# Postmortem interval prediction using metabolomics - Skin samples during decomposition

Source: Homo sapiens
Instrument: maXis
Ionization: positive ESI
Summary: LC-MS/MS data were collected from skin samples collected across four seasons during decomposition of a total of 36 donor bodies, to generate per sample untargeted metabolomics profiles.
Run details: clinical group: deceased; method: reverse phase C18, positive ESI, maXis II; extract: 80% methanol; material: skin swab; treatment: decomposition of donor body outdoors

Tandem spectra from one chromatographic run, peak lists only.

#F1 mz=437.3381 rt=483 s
97.105,1
173.132,4
191.116,1
194.111,1
197.139,2
259.230,1
261.141,2
281.197,3
313.231,1
419.340,3
420.325,1
421.362,1
435.346,1
437.342,100

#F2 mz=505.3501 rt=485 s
133.098,4
164.067,5
223.130,6
251.119,3
303.158,4
378.256,5
405.293,5
440.307,4
463.352,8
487.348,4
490.419,3
503.342,4
503.404,3
505.347,100

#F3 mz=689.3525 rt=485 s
178.997,34
196.998,32
197.088,33
215.022,37
225.077,21
233.183,23
273.178,20
293.134,19
389.239,28
395.205,26
423.190,37
479.262,100
497.282,52
686.430,26

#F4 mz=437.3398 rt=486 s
98.107,4
174.120,3
205.161,3
205.198,3
215.155,3
215.178,2
253.196,3
259.232,3
299.230,2
401.381,3
419.336,4
435.307,5
435.347,3
437.340,100

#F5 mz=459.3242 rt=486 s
175.150,5
245.195,7
249.176,5
255.205,5
269.226,7
299.196,7
301.196,5
411.354,9
439.356,18
440.369,9
457.231,5
457.314,7
457.363,36
459.322,100

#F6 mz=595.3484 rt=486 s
159.067,7
247.176,9
294.096,7
299.216,8
311.302,7
335.265,6
351.255,6
403.363,7
540.277,16
593.332,11
593.372,14
593.417,6
593.466,13
595.350,100

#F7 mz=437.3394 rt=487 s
95.050,10
99.086,9
161.093,10
161.135,16
173.120,10
215.105,10
307.212,9
327.221,14
397.375,13
419.338,18
421.354,13
423.222,10
435.347,15
437.334,100

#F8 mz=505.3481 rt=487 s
199.107,10
211.196,6
247.124,10
333.296,8
463.283,7
463.352,15
464.373,11
465.374,11
467.359,7
489.326,7
489.354,8
503.289,6
503.396,9
505.347,100

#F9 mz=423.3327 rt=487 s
121.097,39
161.140,26
169.109,29
175.150,35
178.164,26
180.965,42
180.991,25
198.946,26
216.122,27
217.158,25
229.192,52
259.208,28
421.290,27
421.350,100

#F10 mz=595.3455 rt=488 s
219.124,37
229.126,38
262.247,32
280.262,29
309.324,47
311.308,59
438.331,29
451.337,38
507.276,42
537.236,29
592.498,30
593.327,50
593.424,37
595.342,100

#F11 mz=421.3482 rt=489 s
121.104,14
137.122,16
159.106,14
162.974,16
177.151,17
179.144,14
179.170,15
180.983,24
198.994,18
207.168,17
216.181,14
243.194,22
269.234,20
421.348,100

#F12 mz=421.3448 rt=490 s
164.118,55
173.022,53
177.113,77
180.995,65
189.166,54
201.139,62
214.162,56
215.182,100
243.193,66
243.209,70
257.190,65
269.230,67
293.110,93
367.174,66

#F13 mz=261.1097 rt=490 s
261.060,12
261.109,100

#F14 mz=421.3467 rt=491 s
95.081,24
107.092,27
161.091,24
165.137,24
175.149,24
180.986,100
197.132,23
209.141,22
286.231,24
297.262,26
311.118,28
333.272,23
368.199,24
421.343,84

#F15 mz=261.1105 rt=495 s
97.064,10
261.112,100

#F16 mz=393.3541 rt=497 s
81.076,33
92.057,17
107.088,35
109.097,26
111.120,18
117.067,24
133.109,27
134.103,21
139.139,24
159.116,19
164.158,19
209.136,18
279.163,23
393.360,100

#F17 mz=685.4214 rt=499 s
177.008,35
221.006,57
223.031,59
248.997,47
251.032,26
267.020,40
277.000,28
295.015,100
296.015,32
313.004,35
313.027,53
369.092,41
425.131,57
481.203,91

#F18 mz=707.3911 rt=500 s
99.080,12
117.087,34
175.138,40
176.138,9
183.105,10
262.202,9
271.195,9
290.214,11
309.225,16
349.276,9
349.758,9
704.512,10
705.490,9
707.398,100

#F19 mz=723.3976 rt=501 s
175.136,4
273.181,4
293.169,3
362.134,4
447.299,7
481.135,4
505.337,6
555.203,9
611.266,8
667.289,10
667.338,4
668.310,5
721.488,6
723.392,100

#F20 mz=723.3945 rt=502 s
115.076,9
244.162,14
337.105,51
389.238,10
413.239,8
427.225,10
445.285,12
447.295,15
679.473,12
719.547,11
721.419,12
721.483,12
721.528,8
723.392,100

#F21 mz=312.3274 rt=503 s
101.084,12
107.077,18
111.119,17
149.054,12
237.116,18
255.131,12
275.195,9
293.284,7
310.200,13
312.327,100

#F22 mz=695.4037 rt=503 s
251.114,5
265.061,5
287.043,6
308.047,6
325.189,21
338.346,7
521.266,7
593.304,7
619.307,6
625.354,5
639.330,5
693.393,6
693.466,5
695.407,100

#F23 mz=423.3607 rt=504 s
109.100,19
161.136,17
175.148,17
180.991,22
191.176,21
193.162,18
217.195,36
219.173,37
231.211,27
245.192,25
245.216,21
327.269,99
339.273,31
423.355,100

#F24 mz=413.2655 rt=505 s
159.117,60
173.127,17
174.137,18
175.153,16
176.146,16
177.125,22
199.138,22
201.165,15
213.159,21
254.209,21
255.212,16
395.371,100
396.375,21
411.360,100

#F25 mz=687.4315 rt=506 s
177.016,45
221.006,25
223.019,28
225.040,55
249.002,33
251.020,25
267.012,28
297.025,100
315.035,92
371.103,23
427.148,30
483.230,30
613.357,67
614.348,21

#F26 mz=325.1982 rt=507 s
111.116,7
125.127,6
127.107,7
213.169,7
215.145,6
238.097,7
251.184,7
269.134,6
323.244,13
325.197,100

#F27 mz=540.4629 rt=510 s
109.068,48
121.060,43
123.043,41
138.094,42
166.101,71
174.110,85
235.090,42
282.292,100
522.391,54
537.382,47
537.514,43
537.548,46
538.318,58
538.462,47

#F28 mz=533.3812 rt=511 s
159.112,5
197.096,7
291.268,7
337.101,5
349.250,9
355.274,8
412.383,11
416.293,9
477.349,5
495.304,5
530.467,6
531.356,13
531.421,8
533.375,100

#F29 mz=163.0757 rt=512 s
105.036,100
163.079,51

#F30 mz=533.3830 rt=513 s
111.081,8
223.154,6
261.174,5
321.274,5
325.193,8
337.087,5
385.346,5
415.298,6
495.379,5
500.439,7
515.366,5
531.263,4
531.386,9
533.387,100

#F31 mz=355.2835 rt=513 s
154.949,6
183.223,9
225.154,29
244.210,24
309.325,37
353.199,6
355.285,100

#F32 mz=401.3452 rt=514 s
135.104,12
138.124,20
163.072,14
177.143,10
193.196,10
241.192,15
275.271,38
289.223,14
366.315,10
381.291,16
382.293,12
384.331,12
399.290,41
401.349,100

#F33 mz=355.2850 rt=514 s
171.115,25
205.127,11
241.211,12
355.287,100

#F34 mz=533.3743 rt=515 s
119.088,81
175.124,81
179.097,64
183.094,100
229.129,43
277.227,73
279.217,71
305.121,57
349.226,53
397.382,39
400.386,48
531.267,52
531.374,66
531.434,56

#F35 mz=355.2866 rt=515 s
204.152,10
223.054,8
339.309,9
352.922,11
353.320,12
355.284,100

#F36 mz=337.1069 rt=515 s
113.098,3
125.135,3
128.104,3
171.120,2
191.175,3
198.178,2
198.193,3
254.133,2
321.311,2
334.139,2
335.180,6
335.216,2
335.237,2
337.108,100

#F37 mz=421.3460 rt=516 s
95.092,16
97.072,16
163.158,17
179.173,22
180.986,19
193.151,18
219.166,25
237.053,18
253.191,20
312.134,18
365.270,16
403.396,23
419.291,23
421.341,100

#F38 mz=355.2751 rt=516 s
155.181,100
158.111,17
169.095,50
192.215,22
213.166,51
265.243,43
284.248,49
353.204,33
353.294,84

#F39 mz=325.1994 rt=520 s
93.068,3
160.062,1
160.093,7
269.069,7
269.146,7
323.133,7
323.180,6
325.197,100

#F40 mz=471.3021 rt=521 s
97.083,11
111.105,7
119.068,11
119.081,7
137.125,8
173.102,7
186.188,10
217.133,7
265.241,7
309.236,7
356.368,8
411.316,7
468.376,7
471.302,100

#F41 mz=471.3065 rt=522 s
109.067,12
109.104,14
111.122,14
121.105,10
167.092,10
171.114,9
253.290,11
269.157,11
289.204,9
342.250,11
379.311,9
468.266,8
469.369,13
471.313,100

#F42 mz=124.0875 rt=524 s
123.090,18
124.054,12
124.086,100
124.148,3

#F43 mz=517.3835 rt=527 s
140.109,15
173.123,11
193.119,13
233.065,10
233.116,100
234.113,8
235.085,10
235.131,30
261.134,9
262.048,8
263.144,12
435.456,11
479.404,11
517.378,93

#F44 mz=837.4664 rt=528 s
279.053,5
283.259,9
523.224,6
579.268,12
595.204,5
635.322,9
725.318,6
781.406,11
782.401,6
783.377,5
834.466,5
835.394,5
835.481,19
837.464,100

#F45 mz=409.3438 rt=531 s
107.081,66
159.119,57
160.129,69
203.194,69
204.162,51
217.162,52
245.232,57
257.035,63
309.292,54
340.264,58
393.357,50
407.217,67
407.289,64
407.353,100

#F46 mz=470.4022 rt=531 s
97.067,10
107.053,10
155.099,10
175.152,17
189.133,10
204.147,11
243.179,11
245.189,11
245.230,10
271.198,18
411.357,14
429.329,27
429.375,100
430.376,29

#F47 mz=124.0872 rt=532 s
95.085,6
124.088,100

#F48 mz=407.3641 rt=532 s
149.129,51
162.133,48
163.111,49
173.128,64
175.150,87
179.193,64
197.134,55
199.149,47
205.201,58
251.241,48
255.195,44
295.239,46
322.263,44
405.327,100

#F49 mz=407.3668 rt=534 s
93.059,19
95.085,31
99.031,18
112.121,20
161.076,25
175.155,29
203.180,79
215.133,25
217.159,27
217.191,60
218.198,26
269.228,21
337.108,21
407.373,100

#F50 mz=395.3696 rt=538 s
91.050,16
111.116,28
151.110,19
161.138,18
173.146,18
175.145,24
185.138,19
213.154,18
241.201,18
249.135,17
250.263,22
284.233,17
337.084,18
395.369,100

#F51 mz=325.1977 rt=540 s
99.077,8
115.038,5
213.033,4
247.155,3
289.299,4
305.199,4
323.169,4
325.199,100

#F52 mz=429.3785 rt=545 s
86.090,21
163.115,42
165.090,100
173.135,32
205.128,21
219.153,24
233.157,21
284.202,27
315.326,24
387.351,23
401.337,22
413.380,21
427.362,41
427.394,27

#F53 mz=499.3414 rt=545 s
167.069,9
188.060,15
215.105,9
253.218,10
255.234,9
262.112,15
289.089,4
317.212,6
391.302,5
463.461,6
465.397,8
496.384,6
497.401,8
499.340,100

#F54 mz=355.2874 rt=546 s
213.093,66
221.257,15
240.180,100
247.227,58
263.075,18
283.188,70
353.235,55

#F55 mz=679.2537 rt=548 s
95.091,8
127.097,8
199.150,8
337.102,60
338.109,17
365.092,24
365.137,100
366.083,12
366.141,32
367.144,9
395.201,7
677.455,10
677.529,13
677.594,11

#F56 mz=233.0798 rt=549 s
157.083,6
233.079,100

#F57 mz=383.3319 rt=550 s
95.067,54
95.081,71
119.086,58
137.082,57
158.102,62
161.135,58
163.146,100
185.130,56
187.093,56
259.227,78
261.251,78
327.205,52
330.676,56
381.335,71

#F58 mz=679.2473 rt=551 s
249.137,5
283.275,7
337.037,5
337.078,13
337.109,27
338.108,13
365.137,100
366.129,20
367.159,5
628.493,5
663.509,5
675.501,6
676.498,9
677.579,6

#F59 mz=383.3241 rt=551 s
111.118,37
137.117,59
142.162,50
143.113,44
163.114,100
163.141,65
231.217,78
247.242,81
275.273,55
336.342,46
363.162,49
363.216,34
381.262,30
381.343,60

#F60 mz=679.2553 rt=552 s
125.101,6
127.076,6
175.137,6
187.105,5
261.105,6
283.268,7
284.265,9
333.178,5
337.099,42
338.080,8
338.112,15
361.206,5
365.134,100
366.143,13

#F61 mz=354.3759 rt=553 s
97.090,10
98.106,11
159.126,14
186.156,8
186.181,11
240.215,7
253.214,11
330.235,4
335.206,2
339.291,11
352.131,5
354.381,100

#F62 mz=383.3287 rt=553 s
97.105,23
107.046,23
189.166,6
203.193,21
210.139,14
237.085,17
245.185,14
273.265,12
299.262,22
366.334,10
381.289,6
383.326,100

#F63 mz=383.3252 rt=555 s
111.114,60
163.120,75
212.148,47
219.193,22
271.183,87
309.214,23
325.287,71
365.286,30
381.147,24
381.326,100

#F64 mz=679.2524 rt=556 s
189.162,11
228.021,10
283.260,15
284.259,11
285.273,9
337.047,15
337.103,100
338.104,20
365.134,100
366.141,85
605.458,10
676.539,16
676.617,15
677.514,13

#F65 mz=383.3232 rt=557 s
125.136,15
176.076,12
200.152,8
239.204,11
247.243,7
255.204,10
301.277,11
340.056,9
340.346,9
363.360,13
365.366,18
381.232,5
381.302,4
383.329,100

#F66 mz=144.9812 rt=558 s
121.964,100
122.894,5
131.952,13
144.978,51

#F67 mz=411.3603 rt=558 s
95.081,9
109.094,9
159.082,7
167.162,9
173.091,11
177.128,9
203.149,8
219.207,10
325.298,12
393.360,16
395.381,8
409.294,10
409.343,38
411.361,100

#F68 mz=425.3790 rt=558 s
93.067,20
109.100,26
162.972,18
173.091,23
180.986,100
221.190,19
237.054,54
255.068,23
293.115,25
312.130,18
408.377,18
409.270,18
409.368,18
423.358,25

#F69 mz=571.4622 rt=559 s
117.090,6
137.086,5
209.138,6
233.154,5
261.159,5
274.178,6
383.361,7
397.373,6
411.239,6
411.293,19
411.368,100
412.318,9
412.368,22
413.335,10

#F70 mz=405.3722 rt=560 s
95.087,10
133.100,9
163.081,9
175.135,7
181.126,11
195.129,12
205.189,11
209.150,9
216.149,9
232.221,7
257.209,9
269.220,7
389.284,10
405.367,100

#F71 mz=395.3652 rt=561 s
97.096,23
133.101,29
145.101,28
175.109,36
177.141,32
199.144,27
241.188,25
245.232,22
256.215,23
337.110,59
338.118,25
352.332,32
377.251,22
395.360,100

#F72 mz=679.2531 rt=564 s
258.104,8
283.175,8
283.233,18
283.265,69
284.259,9
337.109,56
338.126,8
365.137,100
366.139,9
367.152,11
637.374,8
676.590,33
677.442,8
677.524,35

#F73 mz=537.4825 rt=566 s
95.082,8
105.074,10
109.064,9
123.112,13
161.136,8
195.090,10
239.235,8
245.224,12
262.256,9
263.232,11
279.170,8
282.270,11
326.185,9
537.488,100

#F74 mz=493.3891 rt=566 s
123.089,5
175.099,9
241.233,6
260.781,7
269.138,16
273.763,4
317.165,4
336.705,4
336.814,5
381.216,8
381.264,18
382.250,7
473.446,4
493.383,100

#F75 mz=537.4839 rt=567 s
97.088,30
135.107,19
261.920,6
262.259,43
263.829,8
424.259,29
445.442,28
518.441,18
518.484,26
519.493,17
521.233,15
537.483,100

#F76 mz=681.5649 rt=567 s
149.077,5
297.153,5
337.104,38
338.088,7
338.118,8
365.134,54
366.089,9
366.138,16
367.155,9
399.300,7
678.613,5
679.458,5
679.558,8
681.567,100

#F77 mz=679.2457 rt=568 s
99.083,9
174.141,6
283.263,36
284.249,9
337.051,6
337.107,40
338.105,12
365.141,100
366.109,10
366.141,20
387.782,6
676.609,16
677.481,9
677.609,14

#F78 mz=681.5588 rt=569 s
149.067,4
185.110,3
191.179,3
209.103,3
283.262,4
284.271,5
337.050,9
337.107,30
338.105,11
365.132,54
366.135,12
678.520,5
679.536,4
681.557,100

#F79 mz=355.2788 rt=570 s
354.374,23
355.241,8
355.283,100

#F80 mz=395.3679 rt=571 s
80.947,22
121.107,31
133.105,20
147.105,15
159.092,17
159.117,15
161.837,16
182.199,18
227.172,20
271.230,21
327.310,17
333.163,25
393.356,15
395.372,100

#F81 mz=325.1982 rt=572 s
147.088,11
213.067,10
223.119,9
227.168,4
243.881,9
261.890,9
270.138,8
325.195,100

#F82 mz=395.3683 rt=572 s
125.102,19
133.076,18
133.101,19
145.097,12
201.124,13
241.190,15
253.193,14
269.192,14
297.239,14
298.260,19
337.096,12
353.349,11
393.339,22
395.366,100

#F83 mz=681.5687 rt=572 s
284.262,14
309.267,9
337.036,9
337.107,42
338.111,20
362.234,11
365.138,100
366.138,27
399.303,9
425.316,8
563.111,8
678.507,9
679.529,18
679.602,11

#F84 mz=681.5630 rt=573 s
133.100,2
273.239,3
284.219,3
285.267,3
337.007,3
337.103,31
338.108,5
339.112,3
365.133,69
366.146,15
401.232,4
678.616,3
679.526,5
681.562,100

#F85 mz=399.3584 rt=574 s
77.982,54
94.039,65
97.063,62
98.068,59
109.060,93
163.149,100
177.127,49
177.164,51
177.174,68
181.195,61
271.220,51
341.274,57
397.303,56
397.382,62

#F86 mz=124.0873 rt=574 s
123.093,4
124.066,15
124.088,100
124.186,2
124.486,1

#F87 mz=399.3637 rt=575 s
95.065,43
97.065,80
97.108,44
109.064,57
125.134,55
177.165,54
187.137,56
191.184,48
194.198,43
201.169,100
213.161,55
221.221,44
397.360,43
397.388,40

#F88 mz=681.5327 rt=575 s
111.085,7
295.186,6
309.284,7
337.106,51
338.072,5
338.110,11
339.091,7
343.224,6
365.137,100
366.132,17
367.151,6
678.555,6
679.524,7
679.605,6

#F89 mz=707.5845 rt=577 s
129.986,6
157.124,6
205.200,8
283.248,8
284.272,9
309.284,6
311.295,10
365.062,12
365.121,30
365.143,36
366.138,20
367.147,7
704.467,6
707.579,100

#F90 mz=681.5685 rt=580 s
173.140,4
309.280,7
337.107,35
338.081,5
338.109,9
362.219,6
365.060,6
365.136,78
366.102,5
366.141,11
367.137,5
425.312,6
679.565,5
681.565,100

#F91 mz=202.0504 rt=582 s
200.835,3
201.105,11
202.013,22
202.050,100
